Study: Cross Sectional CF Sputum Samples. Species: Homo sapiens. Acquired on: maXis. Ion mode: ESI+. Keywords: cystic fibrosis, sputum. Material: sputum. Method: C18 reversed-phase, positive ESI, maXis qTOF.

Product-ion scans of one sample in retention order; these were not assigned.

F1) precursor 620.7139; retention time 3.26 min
86.0728 39.3 / 120.0643 100.0 / 136.0587 37.3 / 166.0740 37.3 / 185.1516 46.9 / 199.0969 38.3 / 211.1250 39.3 / 213.1487 48.5 / 215.1297 37.3 / 217.1059 56.1 / 226.1319 37.7 / 244.1544 38.8 / 245.0696 36.2 / 277.1050 45.9 / 340.1473 49.5 / 437.2585 43.4 / 500.2743 44.4 / 618.3594 67.9

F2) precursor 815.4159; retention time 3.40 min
158.0252 24.1 / 160.0259 19.7 / 164.1923 22.6 / 228.1034 19.4 / 243.0871 18.2 / 244.1172 18.2 / 301.1577 18.8 / 356.7380 19.7 / 416.2506 18.8 / 481.1927 21.3 / 494.2842 18.2 / 501.7326 26.3 / 571.3123 21.3 / 646.8647 19.1 / 757.3303 19.1 / 797.4105 18.5 / 813.9032 18.8 / 815.4143 100.0

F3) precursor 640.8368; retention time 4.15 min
129.0864 18.7 / 216.0994 10.0 / 217.1264 12.2 / 226.1051 14.8 / 227.0943 10.9 / 263.1301 100.0 / 263.1611 12.5 / 264.1340 24.8 / 273.0990 10.0 / 279.1329 15.9 / 323.1637 13.6 / 374.1638 12.3 / 377.9970 11.2 / 413.2367 12.5 / 481.2537 10.9 / 483.2968 11.5 / 568.2759 14.6 / 585.3021 28.5

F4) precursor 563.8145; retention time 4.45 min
86.0784 100.0 / 120.0630 60.7 / 136.0623 64.4 / 173.1156 60.2 / 177.0522 37.7 / 185.0819 48.7 / 188.1351 38.2 / 197.1193 62.3 / 201.1112 35.6 / 205.0483 40.3 / 277.1149 36.6 / 294.1414 60.2 / 302.1658 63.9 / 352.1940 38.2 / 379.2297 54.4 / 397.2355 83.8 / 407.2188 43.5 / 425.2264 82.7

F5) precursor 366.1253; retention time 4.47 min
106.0485 54.2 / 114.0221 90.7 / 116.0543 25.3 / 130.0459 26.8 / 137.0553 16.6 / 160.0303 100.0 / 163.0278 23.4 / 173.0627 15.5 / 178.0724 18.3 / 189.0660 26.5 / 200.0269 30.2 / 201.0542 38.6 / 213.0561 25.5 / 215.0675 19.8 / 241.0513 22.5 / 289.9716 15.7 / 333.0840 73.7 / 350.1060 15.7

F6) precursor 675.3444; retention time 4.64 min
120.0642 16.3 / 159.0815 17.0 / 166.0673 23.1 / 173.1153 16.3 / 201.1103 16.3 / 216.0882 16.6 / 239.1325 14.9 / 251.1147 14.2 / 263.1308 100.0 / 264.1349 13.8 / 300.1991 14.2 / 379.1686 13.2 / 429.2228 13.8 / 443.2521 15.3 / 511.2524 13.4 / 583.8146 13.8 / 587.2877 17.8 / 654.3442 17.0

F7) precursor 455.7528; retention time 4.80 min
52.9232 9.0 / 120.0657 35.5 / 123.0661 12.7 / 169.1209 24.5 / 183.1391 9.9 / 200.1260 16.8 / 214.0817 9.3 / 229.1452 100.0 / 230.1465 24.2 / 231.1023 19.8 / 257.1839 9.0 / 259.1011 14.3 / 294.1745 9.7 / 316.1263 15.3 / 328.2183 9.7 / 345.1450 9.6 / 373.1441 15.6 / 374.1479 15.2

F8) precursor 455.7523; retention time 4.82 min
86.0792 11.9 / 111.1189 11.2 / 120.0633 45.2 / 169.1202 13.1 / 183.0785 9.4 / 197.1127 9.8 / 229.1450 100.0 / 230.1468 21.1 / 231.1002 19.4 / 249.7369 10.6 / 254.2243 10.1 / 259.1057 14.8 / 268.7599 9.2 / 316.1219 45.8 / 337.1115 9.2 / 345.1500 13.1 / 373.1483 28.3 / 396.2531 10.3

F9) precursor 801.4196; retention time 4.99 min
136.0623 14.8 / 157.1192 9.3 / 169.1197 26.6 / 173.1116 9.7 / 229.1469 100.0 / 276.0139 9.7 / 316.1205 16.1 / 373.1458 25.9 / 378.2363 13.5 / 395.2570 9.9 / 431.7554 10.2 / 456.7165 10.0 / 486.2343 22.0 / 487.2274 12.3 / 586.7917 10.2 / 615.8279 11.8 / 682.3538 15.0 / 684.3651 11.2

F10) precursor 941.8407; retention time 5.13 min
136.9970 52.2 / 175.0973 66.7 / 200.1274 56.7 / 205.0481 61.3 / 215.1299 49.6 / 244.0950 49.6 / 324.2387 54.1 / 352.8244 58.5 / 438.7682 49.6 / 450.2297 100.0 / 545.3009 68.5 / 547.7221 53.2 / 563.3265 73.9 / 648.0016 53.2 / 678.8334 56.7 / 700.3296 53.2 / 756.1697 54.1 / 902.9068 55.9

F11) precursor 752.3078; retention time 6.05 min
120.0652 9.5 / 129.0842 8.4 / 207.1003 10.8 / 235.0858 9.2 / 236.1233 8.7 / 274.0853 10.8 / 337.1065 11.1 / 348.1913 10.3 / 362.9979 9.7 / 437.1871 100.0 / 437.4456 8.7 / 438.1928 26.0 / 508.2770 8.9 / 558.2314 8.7 / 572.3347 9.5 / 612.0848 9.2 / 624.5611 9.3 / 706.9166 9.3

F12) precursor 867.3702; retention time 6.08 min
136.0819 11.7 / 184.0617 9.8 / 185.0827 11.4 / 201.1189 9.9 / 236.9550 10.7 / 243.1362 9.9 / 249.1436 9.1 / 306.7481 9.3 / 407.2993 8.8 / 437.1938 12.8 / 446.7793 10.3 / 449.0049 10.1 / 453.1646 100.0 / 454.1644 22.0 / 458.8861 11.2 / 477.8102 9.0 / 610.1683 10.3 / 681.7225 9.1

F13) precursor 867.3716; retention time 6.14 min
120.0826 3.5 / 134.9870 3.5 / 173.1116 3.2 / 264.1001 3.9 / 307.9816 3.3 / 314.9915 3.2 / 320.3417 3.2 / 321.1927 3.6 / 370.0843 3.2 / 372.9082 3.8 / 431.3423 3.5 / 437.1913 7.8 / 453.1635 100.0 / 454.1650 30.3 / 455.1652 19.1 / 456.1659 3.6 / 544.2531 3.3 / 770.9297 3.3

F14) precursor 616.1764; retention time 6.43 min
129.0864 9.6 / 134.9889 11.4 / 146.9667 11.4 / 165.1207 10.5 / 283.1104 10.0 / 284.2789 11.4 / 286.1759 9.3 / 286.9768 10.7 / 293.0571 10.9 / 329.6956 12.0 / 337.2660 15.2 / 339.9754 10.5 / 366.8827 9.5 / 546.2626 11.1 / 557.1629 20.2 / 559.1661 17.7 / 559.2601 12.1 / 616.1699 100.0

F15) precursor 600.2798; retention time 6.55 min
104.0686 10.5 / 104.0902 12.4 / 136.0628 10.9 / 145.1023 10.5 / 146.9883 10.3 / 176.9623 10.1 / 258.1507 13.8 / 267.9944 13.0 / 284.2856 10.3 / 338.2072 10.1 / 359.2540 11.4 / 479.1492 12.6 / 483.2449 100.0 / 484.2463 31.4 / 485.2468 10.5 / 542.3154 24.0 / 546.2394 14.3 / 590.3315 10.7

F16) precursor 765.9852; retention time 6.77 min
104.0912 9.4 / 184.0581 10.5 / 185.0719 9.6 / 304.9576 7.7 / 409.3078 7.3 / 440.1275 7.7 / 459.2448 19.3 / 460.2511 9.0 / 493.2373 7.7 / 496.3364 11.1 / 511.1720 7.8 / 518.3184 100.0 / 518.3832 12.3 / 519.3232 41.7 / 520.3248 16.5 / 572.1922 7.0 / 678.3116 7.6 / 697.3774 7.7

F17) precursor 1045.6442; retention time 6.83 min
120.0653 10.8 / 184.0595 50.5 / 312.1757 12.4 / 334.1871 8.7 / 339.2761 15.1 / 437.2172 10.4 / 485.2594 9.8 / 505.3146 9.8 / 518.3187 9.0 / 519.3191 27.1 / 522.3518 100.0 / 523.3555 34.3 / 524.2947 27.2 / 525.2891 16.4 / 544.3360 26.7 / 568.2546 23.2 / 569.2657 9.0 / 659.2447 8.6

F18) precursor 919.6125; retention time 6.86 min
169.1197 12.6 / 308.2852 12.2 / 339.2827 45.4 / 340.2955 13.3 / 419.2599 20.4 / 420.2689 17.6 / 421.2773 15.4 / 438.2944 66.3 / 439.2981 15.0 / 440.3071 34.4 / 443.3819 14.4 / 462.2899 25.2 / 464.3023 14.8 / 471.3745 12.2 / 480.3059 100.0 / 481.3060 39.6 / 502.2936 14.8 / 544.3201 12.8

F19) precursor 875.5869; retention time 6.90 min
104.0881 6.0 / 154.9965 15.6 / 204.0816 5.5 / 266.2746 6.5 / 284.2879 14.5 / 395.2550 5.6 / 413.1333 5.9 / 420.2853 13.5 / 421.2886 6.5 / 438.2939 100.0 / 439.2966 42.6 / 440.3029 12.9 / 504.3389 7.8 / 505.3398 7.1 / 522.3695 5.2 / 544.3375 16.4 / 595.2639 5.2 / 695.3447 5.4

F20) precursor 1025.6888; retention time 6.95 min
104.0890 39.3 / 140.0531 9.0 / 168.0537 8.0 / 398.9452 8.7 / 485.2627 10.3 / 495.3362 8.6 / 502.3206 11.1 / 503.3277 14.9 / 504.3344 27.7 / 505.3509 12.1 / 518.3292 9.0 / 522.3556 8.7 / 537.4384 8.2 / 544.1508 14.0 / 544.3350 100.0 / 545.3365 43.3 / 546.3358 8.3 / 712.3548 8.4

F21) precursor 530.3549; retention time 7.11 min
84.0264 18.9 / 97.0887 14.2 / 109.0869 14.2 / 154.9964 21.2 / 157.0718 17.0 / 164.9777 14.2 / 177.1527 15.4 / 194.9920 49.4 / 339.2802 65.5 / 340.2859 30.8 / 469.2691 33.6 / 470.2717 21.4 / 471.2784 100.0 / 471.3313 21.4 / 473.2597 17.2 / 473.3014 15.8 / 484.1183 14.7 / 530.3578 14.7

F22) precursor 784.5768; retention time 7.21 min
131.0500 13.4 / 149.0030 11.5 / 184.0613 100.0 / 185.0622 10.8 / 218.1145 10.8 / 273.0756 9.6 / 305.8883 12.2 / 354.8251 10.6 / 413.2784 10.6 / 457.2560 9.6 / 467.8074 9.6 / 472.2768 10.5 / 571.3548 10.1 / 594.3228 11.0 / 603.5352 9.2 / 621.9352 9.9 / 771.3823 9.6 / 784.5765 11.8

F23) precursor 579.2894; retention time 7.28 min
71.0547 4.5 / 112.0661 5.9 / 142.0412 6.6 / 155.0015 12.1 / 160.0191 5.0 / 162.0517 4.6 / 170.9994 6.0 / 221.1019 4.7 / 226.9368 5.1 / 244.1170 4.3 / 301.1335 100.0 / 302.1367 27.3 / 331.2063 4.9 / 341.3039 4.3 / 344.2591 4.2 / 351.0869 4.7 / 551.0308 4.7 / 576.3745 4.6

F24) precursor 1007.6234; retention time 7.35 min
111.0748 10.0 / 184.0616 24.8 / 341.2980 14.5 / 465.2312 13.2 / 482.3218 66.5 / 483.3256 22.8 / 484.3318 15.3 / 504.2999 18.5 / 504.3759 13.3 / 505.3071 16.3 / 524.3696 14.0 / 525.3587 12.7 / 526.2819 100.0 / 527.2963 16.0 / 531.2621 10.8 / 628.8453 11.0 / 668.2165 11.5 / 711.5535 10.0

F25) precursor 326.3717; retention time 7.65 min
95.0716 10.0 / 117.0066 5.9 / 120.9710 7.3 / 124.0717 8.5 / 142.1195 7.4 / 148.0727 9.3 / 151.8193 8.1 / 181.0746 9.6 / 184.1968 16.6 / 185.1935 5.7 / 186.2100 36.5 / 187.2119 9.3 / 188.2197 7.0 / 217.1878 7.0 / 238.1345 4.9 / 265.1156 7.1 / 267.1945 9.8 / 326.3703 100.0

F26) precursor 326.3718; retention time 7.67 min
51.0492 9.4 / 123.0683 9.1 / 129.0525 8.5 / 148.9448 5.9 / 169.9662 9.8 / 170.9967 9.1 / 186.2079 30.1 / 186.2350 11.1 / 187.2136 12.8 / 189.1125 8.3 / 225.1076 11.8 / 227.0805 6.1 / 241.1750 7.6 / 257.9622 14.1 / 286.3104 7.8 / 294.2153 6.7 / 311.1435 5.4 / 326.3717 100.0

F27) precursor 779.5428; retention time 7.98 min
120.9514 5.9 / 146.9705 6.7 / 163.9809 5.5 / 184.0240 6.3 / 184.0632 31.4 / 250.9103 5.5 / 258.0999 6.1 / 285.0473 7.1 / 286.9805 5.5 / 371.2291 5.5 / 389.3160 6.6 / 401.2621 100.0 / 402.2667 24.9 / 450.3033 5.7 / 501.2518 5.4 / 576.5276 5.6 / 598.4927 9.7 / 721.4844 7.8

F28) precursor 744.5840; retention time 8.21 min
124.9881 8.3 / 146.9693 9.0 / 160.0183 8.1 / 164.9165 10.4 / 184.0611 100.0 / 186.0712 9.7 / 216.9038 8.9 / 284.9902 9.2 / 337.2759 7.9 / 339.1367 8.2 / 403.2812 8.3 / 481.8076 8.3 / 482.8379 8.8 / 563.5311 7.9 / 575.4921 13.1 / 603.5404 13.1 / 604.5472 11.7 / 744.5788 8.9

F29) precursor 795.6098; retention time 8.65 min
85.0852 9.6 / 162.9465 8.4 / 184.0614 100.0 / 184.0996 8.9 / 184.8746 8.8 / 341.2930 8.9 / 542.4940 9.8 / 589.5550 8.9 / 653.5509 8.7 / 666.4908 12.2 / 667.4868 12.5 / 725.5652 8.8 / 725.6630 9.5 / 726.5627 13.2 / 727.5759 8.5 / 735.5370 16.7 / 737.5269 12.3 / 792.5793 11.9

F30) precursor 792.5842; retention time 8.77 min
184.0629 100.0 / 191.1715 9.2 / 265.2453 8.8 / 337.2723 11.2 / 338.2731 10.5 / 342.3000 9.9 / 422.9615 8.9 / 521.2712 8.9 / 542.4852 12.4 / 605.5498 85.2 / 606.5527 48.9 / 607.5571 12.5 / 666.4772 11.1 / 700.4098 9.2 / 725.5690 13.4 / 727.6013 8.9 / 733.5063 11.4 / 735.5194 12.1

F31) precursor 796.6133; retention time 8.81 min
140.0580 9.7 / 146.9765 10.7 / 184.0627 100.0 / 185.0623 26.4 / 204.0988 9.6 / 208.0973 9.7 / 288.2313 13.9 / 298.9677 14.9 / 320.1963 9.1 / 338.0541 9.7 / 389.1553 9.2 / 542.4766 9.7 / 564.5385 10.6 / 666.4902 13.0 / 725.5550 15.3 / 736.5446 11.2 / 737.5591 9.4 / 794.6122 15.3

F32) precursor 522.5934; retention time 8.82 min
100.9706 9.4 / 136.0588 12.0 / 138.1026 9.1 / 151.9983 14.0 / 154.9959 13.6 / 158.9463 10.2 / 164.9151 8.9 / 204.0846 11.4 / 217.0825 13.0 / 232.1537 8.9 / 255.2398 10.4 / 282.2617 12.4 / 382.3266 12.0 / 450.3372 11.0 / 465.3134 10.2 / 518.8821 8.9 / 520.5717 11.6 / 522.5914 100.0

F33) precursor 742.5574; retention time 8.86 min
146.9673 14.6 / 164.9881 10.6 / 172.1297 11.6 / 184.0621 100.0 / 185.0665 9.9 / 232.8721 9.9 / 265.1449 11.3 / 265.2397 20.2 / 295.2155 9.1 / 315.1154 9.4 / 384.9977 8.5 / 531.0016 8.8 / 537.4652 8.6 / 542.3997 8.6 / 603.5276 8.8 / 683.4901 11.7 / 697.4980 8.8 / 742.5628 12.7

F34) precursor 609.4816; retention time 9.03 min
125.0814 6.5 / 141.1140 6.5 / 148.0630 5.5 / 197.1144 5.6 / 202.0306 6.5 / 299.0225 6.1 / 327.2217 100.0 / 327.3861 6.6 / 328.2277 22.6 / 329.1330 6.6 / 329.2292 7.7 / 422.2951 5.6 / 462.2563 6.9 / 530.4152 6.3 / 553.3632 13.7 / 554.3465 6.9 / 606.4763 5.6 / 607.3039 6.8

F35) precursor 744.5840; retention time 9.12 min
104.0942 9.0 / 105.0569 11.3 / 124.9845 9.3 / 146.9688 18.8 / 184.0624 100.0 / 185.0674 25.4 / 186.0388 8.7 / 381.2891 16.3 / 382.3012 11.5 / 384.0389 8.5 / 385.2337 11.1 / 537.4795 9.4 / 601.5109 10.2 / 603.5297 21.5 / 604.5424 9.3 / 703.4651 11.5 / 742.5511 8.8 / 744.5776 8.5

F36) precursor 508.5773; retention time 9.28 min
109.0871 13.9 / 116.0945 12.6 / 132.9782 11.9 / 135.9313 10.8 / 153.0394 13.0 / 176.0559 14.1 / 185.8463 11.7 / 255.1256 11.9 / 256.2764 11.9 / 270.3138 11.0 / 285.3127 15.0 / 296.8953 11.5 / 322.1202 12.3 / 323.9424 11.7 / 381.2935 12.8 / 425.2666 12.1 / 465.2192 13.2 / 508.5744 100.0

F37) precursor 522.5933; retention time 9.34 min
100.0417 6.6 / 111.1022 6.9 / 130.0824 6.2 / 133.0652 7.7 / 138.9941 5.0 / 155.9974 5.2 / 231.0886 5.1 / 251.0645 6.0 / 252.8822 6.5 / 261.1171 5.6 / 270.3046 9.6 / 271.3146 7.1 / 311.3156 5.6 / 350.3731 7.8 / 351.3665 5.0 / 381.3553 6.5 / 465.2403 5.1 / 522.5941 100.0

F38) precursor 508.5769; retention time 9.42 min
95.0249 12.7 / 105.0954 10.0 / 165.0363 10.2 / 170.9628 10.0 / 184.8765 11.3 / 229.1371 12.7 / 252.8881 12.5 / 256.2903 19.5 / 277.1510 10.8 / 285.0904 12.1 / 310.8278 10.6 / 350.2861 20.2 / 352.3392 10.8 / 365.1785 10.4 / 464.3395 13.6 / 471.7928 12.7 / 492.5126 12.5 / 508.5759 100.0

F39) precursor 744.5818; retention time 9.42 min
45.9351 4.5 / 97.0866 4.0 / 98.9646 4.2 / 105.0954 4.5 / 117.0732 5.3 / 146.9697 5.7 / 184.0616 100.0 / 185.0673 13.6 / 265.0959 4.7 / 311.2867 6.0 / 382.9675 4.2 / 537.4727 6.4 / 601.5139 6.0 / 603.5222 13.4 / 683.4774 7.2 / 703.4727 4.3 / 742.5872 5.1 / 744.5872 5.7

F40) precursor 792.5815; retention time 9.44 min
86.0766 11.0 / 163.8562 11.1 / 176.0538 17.8 / 184.0616 100.0 / 185.0663 17.1 / 209.0647 11.0 / 265.2484 11.0 / 337.2638 14.6 / 457.2287 10.6 / 588.5414 10.6 / 605.5466 65.6 / 606.5547 10.6 / 607.5659 11.1 / 666.4968 11.6 / 725.5516 18.1 / 733.5220 18.9 / 789.6278 11.6 / 792.5902 16.3

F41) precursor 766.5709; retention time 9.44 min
83.0669 7.2 / 95.0716 6.9 / 117.0785 9.7 / 142.0721 8.6 / 174.0888 7.6 / 184.0614 100.0 / 185.0638 13.0 / 194.9891 7.3 / 198.0603 7.0 / 207.9911 11.2 / 216.9067 8.8 / 227.9413 7.3 / 270.9742 8.4 / 339.2759 7.9 / 415.3100 7.2 / 542.4721 6.8 / 566.3534 7.5 / 762.5691 6.9

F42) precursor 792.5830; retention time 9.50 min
147.9696 11.7 / 184.0615 100.0 / 185.0673 30.3 / 186.0649 14.3 / 265.2528 11.3 / 295.2188 10.0 / 339.2821 11.0 / 340.2982 10.1 / 342.2997 9.5 / 390.0614 9.7 / 455.9056 9.5 / 457.2251 12.8 / 605.5468 37.0 / 606.5529 20.9 / 666.4680 22.3 / 732.5032 14.0 / 735.5436 13.8 / 792.5859 11.9

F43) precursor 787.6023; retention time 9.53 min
86.0932 4.1 / 124.9838 3.8 / 154.9958 3.7 / 184.0616 100.0 / 185.0674 19.1 / 221.1405 3.4 / 311.2876 4.0 / 392.9015 3.8 / 485.1078 3.3 / 605.4440 3.8 / 605.5501 10.9 / 606.5543 10.7 / 686.9385 3.5 / 725.5246 3.9 / 744.5778 3.8 / 751.2701 3.8 / 784.5947 4.7 / 785.5991 4.9

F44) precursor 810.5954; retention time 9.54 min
86.0780 8.7 / 146.9661 7.5 / 152.0791 9.2 / 184.0636 100.0 / 207.9889 19.3 / 269.0469 9.0 / 270.9660 7.2 / 338.9538 8.5 / 339.2846 13.6 / 388.0305 7.2 / 520.7629 8.5 / 541.3308 7.6 / 625.5197 13.5 / 627.5270 23.3 / 749.4987 19.1 / 751.5563 8.7 / 754.5245 10.9 / 808.5751 13.9

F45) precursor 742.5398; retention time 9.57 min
86.0766 6.4 / 146.9744 10.9 / 163.9942 14.2 / 177.0788 5.4 / 184.0609 100.0 / 185.0691 6.4 / 244.8383 5.8 / 299.2804 5.6 / 361.2691 5.4 / 424.3033 6.7 / 482.3488 5.6 / 537.4857 8.7 / 601.5304 6.2 / 603.5313 12.7 / 604.5381 7.9 / 616.6475 5.5 / 683.5090 6.4 / 742.5353 7.4

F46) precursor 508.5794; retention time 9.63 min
154.9961 6.9 / 166.9990 6.3 / 185.8763 6.7 / 194.9450 10.0 / 242.8379 8.2 / 247.1273 7.2 / 257.2450 7.9 / 270.3113 6.8 / 311.0005 6.0 / 312.2780 7.8 / 313.2662 6.1 / 329.8228 5.8 / 351.2888 7.9 / 371.1683 7.2 / 400.3529 6.6 / 506.3347 5.8 / 506.3973 6.2 / 508.5766 100.0

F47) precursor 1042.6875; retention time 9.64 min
241.2312 12.4 / 302.3288 10.3 / 328.2794 13.8 / 414.7114 11.0 / 489.7607 13.2 / 514.4680 15.6 / 521.2355 11.8 / 538.5051 17.4 / 539.5186 11.6 / 556.5258 100.0 / 557.5317 34.1 / 558.5440 24.7 / 608.6971 13.0 / 648.4642 11.2 / 719.5798 10.5 / 794.5065 11.0 / 842.4500 14.0 / 893.6094 11.6

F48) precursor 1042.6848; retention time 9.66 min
282.2786 9.8 / 318.2962 8.5 / 446.8134 7.0 / 471.0819 8.3 / 496.1514 8.5 / 538.5167 13.2 / 539.5208 18.0 / 541.6505 7.3 / 556.1439 11.3 / 556.5263 100.0 / 556.6008 12.7 / 557.4855 11.2 / 557.5344 19.3 / 615.8290 7.3 / 690.8836 7.2 / 796.7994 9.5 / 855.5457 7.5 / 881.6159 12.5

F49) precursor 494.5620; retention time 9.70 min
146.1604 12.9 / 162.0441 16.6 / 174.7925 12.9 / 176.0512 12.6 / 210.9229 13.7 / 218.1205 11.3 / 242.2818 11.3 / 244.8383 14.6 / 273.2993 12.9 / 298.2736 12.0 / 309.1027 12.0 / 311.1543 11.8 / 335.2599 13.7 / 368.2359 11.5 / 389.1551 12.2 / 439.3076 12.4 / 475.2845 13.1 / 494.5626 100.0

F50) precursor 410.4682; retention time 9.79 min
113.0365 9.6 / 133.9980 9.1 / 134.9825 9.6 / 138.0862 12.5 / 140.0532 8.4 / 149.0080 8.3 / 160.0762 8.1 / 173.1223 8.9 / 186.2117 21.0 / 210.0346 8.9 / 216.9126 9.9 / 218.8964 8.9 / 230.1339 8.9 / 233.0723 8.7 / 351.1901 7.9 / 352.1569 8.6 / 353.1911 10.2 / 410.4664 100.0

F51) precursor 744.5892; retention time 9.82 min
86.0747 6.0 / 104.0910 6.0 / 120.9469 6.0 / 135.1257 6.0 / 164.0000 8.1 / 184.0620 100.0 / 185.0650 13.1 / 256.8396 5.0 / 341.3146 5.3 / 429.2847 6.6 / 561.4698 5.0 / 601.5114 10.8 / 602.5117 6.2 / 603.5352 13.3 / 604.5375 9.0 / 703.4694 8.7 / 742.5582 5.1 / 744.5940 5.6

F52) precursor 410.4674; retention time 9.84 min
66.0925 5.5 / 96.0278 7.4 / 105.0180 6.3 / 109.0844 11.8 / 119.0391 6.1 / 123.0198 5.3 / 136.9390 5.4 / 158.1776 5.7 / 162.0390 6.3 / 170.1426 5.7 / 188.0152 5.3 / 226.0841 7.0 / 234.0809 5.5 / 242.2764 11.4 / 257.0787 6.4 / 309.0607 7.3 / 323.2340 6.2 / 410.4665 100.0

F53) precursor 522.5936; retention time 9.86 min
97.0711 4.1 / 108.9831 4.3 / 124.0784 4.3 / 184.8853 4.1 / 185.1069 3.7 / 218.9081 4.8 / 227.8841 4.1 / 269.9638 3.5 / 270.3082 9.4 / 307.1171 3.5 / 324.7655 3.5 / 381.3279 3.7 / 421.3151 3.5 / 466.2826 3.5 / 467.2317 3.5 / 478.2359 3.5 / 520.5823 3.5 / 522.5924 100.0

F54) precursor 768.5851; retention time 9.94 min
67.0060 6.8 / 86.0786 7.7 / 111.9654 7.5 / 141.8782 6.3 / 146.9690 12.5 / 146.9936 7.5 / 150.9561 7.8 / 175.1242 7.5 / 184.0623 100.0 / 186.0645 6.7 / 216.9130 6.3 / 243.2208 7.3 / 279.2609 6.4 / 459.2747 10.6 / 585.4698 9.9 / 630.5533 8.5 / 766.5470 8.9 / 768.5925 7.9

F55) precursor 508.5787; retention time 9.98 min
85.0780 7.0 / 103.9919 6.9 / 111.0626 7.2 / 175.0243 7.0 / 176.0515 7.2 / 184.8794 12.8 / 185.8791 15.2 / 208.8813 7.2 / 242.8396 11.3 / 243.0751 6.6 / 250.8730 7.4 / 254.2394 11.7 / 256.2897 12.3 / 313.3224 6.4 / 368.2444 6.8 / 408.3881 6.8 / 492.5571 10.1 / 508.5781 100.0

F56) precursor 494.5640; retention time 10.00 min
109.0811 9.1 / 113.0579 11.3 / 156.1270 10.0 / 176.0511 10.0 / 183.0630 8.9 / 184.8754 16.0 / 195.9598 9.4 / 222.9601 11.2 / 240.2599 10.1 / 242.2775 14.3 / 242.8350 11.3 / 270.3020 11.3 / 309.0933 11.2 / 325.0461 10.0 / 352.2998 11.0 / 360.9643 9.3 / 363.1620 9.6 / 494.5614 100.0

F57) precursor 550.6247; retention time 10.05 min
106.0559 10.1 / 117.0371 11.4 / 119.9860 11.4 / 132.0629 11.5 / 133.0689 9.4 / 152.9535 10.7 / 162.9823 11.4 / 165.0804 10.8 / 184.8790 15.5 / 185.8737 10.1 / 224.0864 9.6 / 242.8459 9.1 / 283.1647 10.3 / 298.3393 10.3 / 335.1297 9.9 / 503.2755 9.9 / 503.3915 10.8 / 550.6256 100.0

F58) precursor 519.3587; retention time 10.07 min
71.9292 22.0 / 82.9240 21.1 / 120.0643 49.2 / 132.0675 21.7 / 162.0344 26.8 / 176.0553 33.2 / 190.0740 20.8 / 206.0529 20.1 / 237.9911 20.1 / 239.0595 21.4 / 245.9943 20.1 / 270.3075 23.0 / 279.0086 20.4 / 326.2849 100.0 / 356.2771 21.1 / 391.1980 25.6 / 443.2871 20.8 / 447.2831 21.4

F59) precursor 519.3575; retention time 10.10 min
103.9916 60.6 / 120.0660 62.7 / 134.9848 76.6 / 162.9844 69.1 / 163.0479 57.5 / 184.8751 100.0 / 186.8774 72.4 / 190.0077 67.0 / 190.0735 61.7 / 207.9652 63.8 / 270.3098 83.0 / 323.1340 59.6 / 326.2834 84.0 / 327.2926 62.7 / 337.1006 58.5 / 346.1614 61.7 / 370.3446 59.6 / 401.2635 66.0

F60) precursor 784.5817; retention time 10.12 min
120.9558 9.9 / 146.9720 10.2 / 162.9794 10.5 / 176.0486 11.0 / 184.0626 100.0 / 185.0605 10.2 / 212.0737 11.0 / 218.9112 10.7 / 228.1786 9.7 / 229.1375 12.0 / 259.0366 9.7 / 423.6978 9.9 / 597.4756 16.3 / 599.5206 14.5 / 721.4733 12.5 / 781.5564 13.5 / 782.5878 10.7 / 784.5814 14.8

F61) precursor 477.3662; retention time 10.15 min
102.0787 47.8 / 116.0926 47.8 / 134.9895 71.3 / 159.0369 62.6 / 180.0733 56.5 / 182.0824 43.5 / 184.8740 47.8 / 193.1092 48.7 / 205.9838 46.1 / 212.0800 54.8 / 229.2223 46.1 / 235.0408 48.7 / 255.1483 46.9 / 256.2534 100.0 / 260.7774 44.3 / 329.2637 54.8 / 384.3436 50.4 / 475.4161 46.9

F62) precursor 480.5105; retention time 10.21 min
87.9592 6.7 / 88.0605 7.0 / 89.0479 5.8 / 95.0717 6.0 / 102.0705 9.2 / 135.0011 7.3 / 169.0218 6.8 / 169.1433 5.9 / 230.0805 6.9 / 245.0563 6.7 / 256.2552 16.9 / 257.2656 11.6 / 284.2914 5.8 / 315.0945 7.7 / 443.3013 6.4 / 464.1222 8.2 / 478.9759 6.8 / 480.5105 100.0

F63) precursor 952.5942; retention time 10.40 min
117.0735 11.5 / 218.9113 9.7 / 409.1593 8.2 / 452.7875 11.1 / 512.7737 8.8 / 515.0089 8.0 / 726.9838 9.2 / 751.5213 10.1 / 783.5671 8.2 / 884.6082 100.0 / 884.7469 8.2 / 884.9952 8.8 / 885.6149 51.5 / 886.0837 12.2 / 886.6046 16.8 / 891.7498 8.4 / 906.5707 15.6 / 907.5793 12.6

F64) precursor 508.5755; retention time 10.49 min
88.0578 7.4 / 89.0476 7.9 / 90.9584 7.0 / 132.9710 7.1 / 142.9253 40.9 / 176.0479 7.5 / 196.9955 6.6 / 213.1516 7.8 / 244.8752 7.6 / 251.1901 7.1 / 284.2954 7.0 / 285.2918 10.6 / 313.0045 8.5 / 352.3465 8.5 / 381.3196 10.6 / 463.3633 8.3 / 505.5013 6.8 / 508.5755 100.0

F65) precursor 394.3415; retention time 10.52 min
75.9396 10.7 / 91.0438 16.9 / 134.0810 69.4 / 135.0863 10.7 / 151.9931 11.3 / 168.0252 10.5 / 172.1059 11.3 / 194.1376 10.5 / 212.1312 10.7 / 217.1085 12.0 / 244.1075 15.0 / 310.2919 10.5 / 323.2516 12.2 / 351.0754 10.5 / 355.9831 11.5 / 373.1615 13.7 / 380.3306 11.3 / 394.3418 100.0

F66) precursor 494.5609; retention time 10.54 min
140.8919 8.3 / 162.9802 8.5 / 176.0497 21.3 / 179.8886 9.2 / 221.1461 8.5 / 233.0114 11.2 / 254.2749 10.6 / 256.2568 9.0 / 274.9052 8.5 / 291.1170 8.6 / 310.0959 10.9 / 357.1544 10.2 / 361.1554 10.7 / 377.1544 8.1 / 437.2125 8.8 / 449.3752 8.6 / 492.3011 9.5 / 494.5595 100.0

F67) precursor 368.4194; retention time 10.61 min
90.9605 7.5 / 104.9835 7.3 / 109.0600 6.4 / 119.0305 5.4 / 147.1018 7.9 / 184.8745 6.8 / 184.9746 6.4 / 193.0535 6.9 / 216.9214 5.6 / 230.1286 6.4 / 265.1449 7.3 / 276.7711 6.0 / 285.1514 5.2 / 286.8323 8.3 / 308.2018 8.9 / 309.1728 7.1 / 324.3198 6.0 / 368.4178 100.0

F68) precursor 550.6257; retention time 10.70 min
103.9918 13.6 / 134.9931 14.7 / 157.8430 13.2 / 161.0260 12.5 / 175.0207 13.4 / 177.0552 13.8 / 184.8813 15.4 / 207.0891 12.5 / 208.8753 14.0 / 270.2746 12.3 / 282.2886 12.9 / 289.1030 14.3 / 298.3413 21.7 / 313.0687 12.7 / 417.3143 13.4 / 444.3882 12.1 / 534.5628 15.8 / 550.6272 100.0

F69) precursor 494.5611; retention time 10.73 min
103.9917 11.4 / 132.9735 12.6 / 151.1269 11.4 / 156.1266 11.4 / 160.0058 13.6 / 162.9837 16.9 / 176.0512 11.6 / 185.8760 12.2 / 194.0159 12.2 / 269.2915 11.6 / 284.8023 13.2 / 314.9989 11.8 / 343.2200 14.5 / 348.2285 11.6 / 365.1761 14.9 / 421.2337 12.2 / 492.5443 12.0 / 494.5605 100.0

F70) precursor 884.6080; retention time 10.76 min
158.9512 28.3 / 166.1109 37.2 / 184.0643 30.1 / 211.0297 26.1 / 215.8276 35.0 / 216.9213 28.3 / 243.1458 31.0 / 249.9600 24.8 / 260.9243 23.0 / 295.8852 23.4 / 313.1843 23.4 / 359.9716 27.4 / 410.8654 25.7 / 418.1790 32.3 / 525.0492 27.9 / 664.0405 27.9 / 670.9535 24.3 / 884.6040 100.0

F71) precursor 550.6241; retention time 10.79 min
89.0422 11.0 / 147.9954 13.9 / 148.9231 12.9 / 161.0133 11.2 / 170.0234 13.1 / 191.0561 11.4 / 218.9161 14.6 / 220.9514 12.1 / 223.0515 11.8 / 274.9122 11.4 / 279.1574 12.1 / 281.0872 11.0 / 282.3064 22.7 / 298.3404 12.7 / 341.8698 11.4 / 353.2845 11.0 / 464.5118 13.1 / 550.6270 100.0

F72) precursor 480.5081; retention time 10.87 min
90.9603 12.3 / 102.0733 12.7 / 104.9852 10.0 / 130.0730 12.9 / 144.0765 12.3 / 152.9528 10.3 / 162.0463 10.5 / 162.9790 11.2 / 172.9780 10.0 / 178.0983 10.9 / 218.9076 11.6 / 286.2983 11.6 / 311.2202 12.7 / 337.0988 13.8 / 338.1116 17.9 / 383.6677 10.9 / 464.5136 16.7 / 480.5090 100.0

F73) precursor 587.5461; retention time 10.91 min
134.9857 7.6 / 206.9714 7.8 / 216.9155 17.1 / 226.9373 9.2 / 233.0113 7.8 / 237.9319 8.3 / 249.1402 7.1 / 291.0661 9.4 / 293.9800 7.9 / 295.9637 8.4 / 297.2305 8.2 / 298.3008 8.3 / 311.2837 11.2 / 311.8136 7.8 / 359.8645 10.1 / 384.0421 7.6 / 461.3460 7.9 / 587.5457 100.0

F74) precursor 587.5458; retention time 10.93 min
123.0307 8.5 / 134.0116 7.3 / 134.9859 7.7 / 144.9896 7.1 / 176.0535 8.8 / 177.1023 7.6 / 177.9738 7.4 / 208.8804 7.1 / 216.9169 14.8 / 226.9425 8.1 / 235.2348 7.3 / 262.2454 8.0 / 286.8048 9.8 / 310.2952 8.8 / 322.8976 8.8 / 324.8976 8.1 / 403.2605 7.7 / 587.5461 100.0
